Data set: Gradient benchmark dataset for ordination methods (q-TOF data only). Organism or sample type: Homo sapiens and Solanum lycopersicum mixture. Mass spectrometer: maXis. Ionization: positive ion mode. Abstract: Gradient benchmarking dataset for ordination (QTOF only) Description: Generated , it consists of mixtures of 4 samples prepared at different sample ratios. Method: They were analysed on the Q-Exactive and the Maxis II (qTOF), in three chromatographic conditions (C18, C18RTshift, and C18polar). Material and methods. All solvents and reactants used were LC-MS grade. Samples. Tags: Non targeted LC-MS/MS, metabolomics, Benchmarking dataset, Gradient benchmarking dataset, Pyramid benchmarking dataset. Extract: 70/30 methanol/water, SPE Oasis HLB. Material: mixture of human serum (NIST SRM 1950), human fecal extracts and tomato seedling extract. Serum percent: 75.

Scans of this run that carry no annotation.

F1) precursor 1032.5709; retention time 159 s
<pre>
900.5024 = 8,
577.3926 = 12,
576.3906 = 37,
415.3407 = 30,
414.3366 = 100,
397.3283 = 15,
396.3261 = 58,
325.1126 = 7,
295.1033 = 8,
271.2066 = 12,
253.1958 = 23,
163.0615 = 15,
145.0506 = 17,
115.0404 = 7
</pre>

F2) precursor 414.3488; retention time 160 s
<pre>
397.3274 = 26,
396.3262 = 87,
272.2090 = 11,
271.2066 = 66,
254.1995 = 18,
253.1967 = 100,
211.1491 = 12,
175.1138 = 17,
159.1181 = 24,
157.1020 = 38,
147.1175 = 19,
145.1031 = 11,
133.1024 = 16,
121.1011 = 15
</pre>

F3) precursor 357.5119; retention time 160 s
<pre>
315.0384 = 22,
279.0446 = 36,
261.0301 = 35,
237.0283 = 100,
219.0178 = 54,
201.0095 = 48,
189.0082 = 20,
177.0089 = 22,
171.1185 = 24,
157.1048 = 23,
145.1026 = 24,
133.1028 = 22,
107.0883 = 21,
98.9757 = 19
</pre>

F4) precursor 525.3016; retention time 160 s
<pre>
519.2583 = 52,
518.7604 = 93,
479.1370 = 26,
461.7432 = 20,
456.7003 = 20,
456.1985 = 54,
415.3426 = 30,
414.3372 = 100,
253.1958 = 57,
157.1030 = 33,
145.0507 = 30,
127.0402 = 24,
126.1286 = 20,
115.0402 = 16
</pre>

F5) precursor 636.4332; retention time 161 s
<pre>
618.4028 = 13,
578.3904 = 9,
577.3924 = 40,
576.3892 = 100,
559.3749 = 10,
548.3575 = 9,
547.3605 = 17,
436.2782 = 14,
435.2763 = 25,
273.2249 = 11,
256.2143 = 14,
255.2112 = 49,
161.1336 = 16,
149.0970 = 18
</pre>

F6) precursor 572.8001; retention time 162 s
<pre>
558.3801 = 85,
433.2588 = 44,
416.3517 = 13,
363.0638 = 10,
275.9965 = 14,
271.2019 = 28,
255.2113 = 10,
253.1967 = 100,
171.1168 = 12,
161.1354 = 17,
159.1196 = 14,
157.1001 = 23,
121.1015 = 10,
109.1011 = 11
</pre>

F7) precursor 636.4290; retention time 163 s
<pre>
618.4009 = 10,
578.3962 = 7,
577.3926 = 39,
576.3891 = 100,
558.3791 = 6,
548.3679 = 6,
547.3630 = 17,
436.2778 = 8,
435.2739 = 28,
273.2220 = 6,
256.2149 = 8,
255.2117 = 39,
161.1339 = 6,
149.0972 = 10
</pre>

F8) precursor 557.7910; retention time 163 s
<pre>
528.7671 = 19,
528.2658 = 52,
527.7645 = 100,
519.7569 = 6,
519.2545 = 13,
518.7596 = 9,
513.2509 = 6,
458.2105 = 9,
457.7081 = 28,
457.2065 = 58,
414.3371 = 6,
255.2113 = 7,
161.1338 = 11,
149.0972 = 12
</pre>

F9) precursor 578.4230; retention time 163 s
<pre>
576.3891 = 100,
561.3981 = 13,
560.3933 = 32,
558.3804 = 10,
474.3565 = 6,
435.2733 = 17,
414.3375 = 6,
273.2220 = 11,
256.2143 = 13,
255.2110 = 67,
253.1962 = 15,
161.1341 = 17,
147.1183 = 9,
114.0920 = 7
</pre>

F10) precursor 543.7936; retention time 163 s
<pre>
475.3623 = 18,
474.3586 = 89,
435.2731 = 25,
416.3506 = 26,
415.3422 = 26,
414.3364 = 100,
385.3126 = 18,
273.2216 = 42,
255.2106 = 69,
163.0605 = 16,
161.1335 = 38,
149.0961 = 21,
145.0500 = 42,
127.0397 = 18
</pre>

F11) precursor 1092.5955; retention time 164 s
<pre>
1074.5518 = 4,
1035.5536 = 4,
1034.5488 = 18,
1033.5459 = 52,
1032.5417 = 100,
1003.5161 = 4,
325.1141 = 4,
295.1033 = 5,
273.2214 = 8,
255.2116 = 9,
163.0617 = 8,
149.0974 = 5,
145.0507 = 10,
115.0399 = 3
</pre>

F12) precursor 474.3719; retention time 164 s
<pre>
456.3495 = 13,
415.3412 = 24,
414.3375 = 89,
396.3263 = 12,
386.3160 = 7,
385.3116 = 22,
274.2243 = 19,
273.2227 = 100,
256.2145 = 8,
255.2114 = 32,
163.1127 = 13,
161.1339 = 30,
149.0974 = 19,
147.1178 = 7
</pre>

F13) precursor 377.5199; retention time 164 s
<pre>
363.0597 = 44,
279.0403 = 21,
261.0291 = 27,
255.2111 = 32,
237.0290 = 100,
219.0181 = 61,
201.0070 = 49,
177.0070 = 39,
173.1329 = 17,
161.1335 = 32,
159.1176 = 22,
147.1188 = 26,
145.1053 = 26,
97.0295 = 17
</pre>

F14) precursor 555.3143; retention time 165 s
<pre>
528.7675 = 13,
528.2651 = 44,
527.7637 = 100,
519.2545 = 13,
518.7585 = 13,
474.3598 = 10,
457.7054 = 27,
457.2067 = 70,
414.3351 = 11,
273.2222 = 10,
255.2108 = 17,
161.1334 = 25,
149.0970 = 22,
131.0862 = 11
</pre>

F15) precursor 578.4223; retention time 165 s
<pre>
561.3967 = 25,
560.3945 = 69,
436.2767 = 7,
435.2738 = 24,
273.2220 = 13,
256.2151 = 20,
255.2118 = 100,
173.1335 = 5,
161.1337 = 29,
159.1181 = 6,
147.1178 = 12,
145.1026 = 5,
126.1288 = 7,
114.0922 = 9
</pre>

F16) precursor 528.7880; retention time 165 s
<pre>
520.7673 = 24,
520.2668 = 68,
519.7673 = 100,
479.1369 = 14,
462.7519 = 18,
458.2091 = 13,
457.7083 = 39,
457.2068 = 90,
417.3560 = 19,
416.3523 = 63,
255.2115 = 27,
161.1338 = 38,
145.0508 = 15,
126.1290 = 10
</pre>

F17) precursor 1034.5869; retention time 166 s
<pre>
1016.5496 = 9,
579.4098 = 14,
578.4052 = 42,
435.2747 = 15,
417.3555 = 29,
416.3529 = 100,
398.3422 = 29,
325.1146 = 9,
295.1026 = 12,
273.2228 = 26,
255.2119 = 26,
163.0618 = 24,
145.0507 = 25
</pre>

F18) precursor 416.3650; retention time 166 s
<pre>
399.3438 = 26,
398.3417 = 86,
274.2256 = 19,
273.2219 = 100,
256.2157 = 13,
255.2117 = 71,
173.1338 = 7,
162.1370 = 12,
161.1338 = 92,
159.1181 = 10,
147.1180 = 16,
126.1287 = 10,
124.1128 = 7,
114.0925 = 7
</pre>

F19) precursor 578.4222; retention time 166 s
<pre>
562.3983 = 6,
561.3969 = 28,
560.3939 = 75,
436.2763 = 6,
435.2736 = 19,
273.2220 = 12,
256.2149 = 20,
255.2115 = 100,
173.1335 = 5,
161.1336 = 33,
159.1175 = 7,
147.1180 = 13,
126.1288 = 8,
114.0919 = 11
</pre>

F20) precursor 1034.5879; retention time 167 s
<pre>
1016.5454 = 12,
579.4078 = 13,
578.4051 = 36,
435.2748 = 18,
417.3553 = 28,
416.3523 = 100,
398.3416 = 27,
325.1139 = 11,
295.1036 = 10,
273.2220 = 29,
255.2113 = 26,
163.0611 = 26,
145.0506 = 23,
115.0395 = 10
</pre>

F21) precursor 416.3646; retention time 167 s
<pre>
399.3443 = 26,
398.3417 = 86,
274.2249 = 17,
273.2222 = 93,
256.2144 = 14,
255.2116 = 75,
162.1372 = 14,
161.1335 = 100,
159.1181 = 12,
147.1180 = 17,
145.1021 = 7,
126.1285 = 9,
124.1131 = 7,
114.0919 = 8
</pre>

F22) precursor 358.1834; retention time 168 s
<pre>
279.0386 = 28,
261.0303 = 22,
255.2128 = 55,
237.0288 = 100,
219.0184 = 49,
201.0072 = 44,
189.0071 = 21,
177.0081 = 25,
173.1339 = 28,
161.1341 = 83,
159.1181 = 17,
158.9992 = 27,
147.1173 = 31,
98.9765 = 21
</pre>

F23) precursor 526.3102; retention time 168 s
<pre>
520.7648 = 13,
520.2670 = 53,
519.7670 = 100,
479.1377 = 14,
462.7505 = 20,
457.7090 = 33,
457.2066 = 81,
417.3557 = 21,
416.3525 = 75,
255.2110 = 32,
161.1344 = 41,
145.0506 = 19,
127.0397 = 11,
126.1282 = 13
</pre>

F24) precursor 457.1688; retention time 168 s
<pre>
295.1118 = 5,
259.0829 = 9,
241.0716 = 10,
223.0597 = 11,
163.0607 = 11,
146.0541 = 9,
145.0507 = 100,
133.0495 = 26,
127.0403 = 65,
115.0399 = 55,
109.0291 = 13,
97.0295 = 68,
91.0404 = 5,
85.0290 = 29
</pre>

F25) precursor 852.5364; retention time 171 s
<pre>
850.4911 = 100,
544.2446 = 51,
284.1095 = 51,
120.0797 = 54
</pre>

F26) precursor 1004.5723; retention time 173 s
<pre>
1002.5279 = 22,
622.0227 = 20,
578.4010 = 32,
435.2777 = 22,
417.3564 = 35,
416.3524 = 100,
399.3473 = 20,
398.3398 = 29,
273.2228 = 20,
255.2096 = 37,
241.0714 = 18,
211.0602 = 23,
133.0457 = 18,
114.0934 = 23
</pre>

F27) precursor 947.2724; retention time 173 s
<pre>
640.1395 = 27,
639.1330 = 100,
639.0661 = 10,
622.1265 = 17,
621.1285 = 23,
603.1201 = 12,
485.0708 = 30,
479.0975 = 15,
371.0393 = 13,
303.0854 = 13,
301.0358 = 36,
273.0385 = 18,
207.0655 = 52,
97.0297 = 12
</pre>

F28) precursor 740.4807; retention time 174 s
<pre>
724.4492 = 13,
723.4497 = 31,
722.4471 = 61,
597.3322 = 13,
273.2238 = 15,
256.2148 = 19,
255.2121 = 100,
163.0615 = 11,
161.1332 = 32,
147.1182 = 15,
145.0498 = 23,
126.1281 = 18,
124.1130 = 11,
114.0913 = 13
</pre>

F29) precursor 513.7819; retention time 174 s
<pre>
505.7559 = 30,
505.2625 = 26,
449.1248 = 30,
417.3462 = 45,
416.3550 = 99,
256.2169 = 33,
255.2046 = 44,
161.1339 = 100,
158.0531 = 29,
147.1159 = 40,
145.1034 = 26,
133.1020 = 30,
126.1280 = 29,
97.0287 = 43
</pre>

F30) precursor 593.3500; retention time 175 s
<pre>
591.3107 = 5,
470.2548 = 5,
469.2489 = 12,
468.2452 = 14,
467.2327 = 2,
346.1722 = 5,
345.1770 = 19,
344.1735 = 100,
344.1065 = 4,
343.1633 = 74,
331.2119 = 3,
285.1583 = 5,
255.2156 = 3,
121.0915 = 2
</pre>
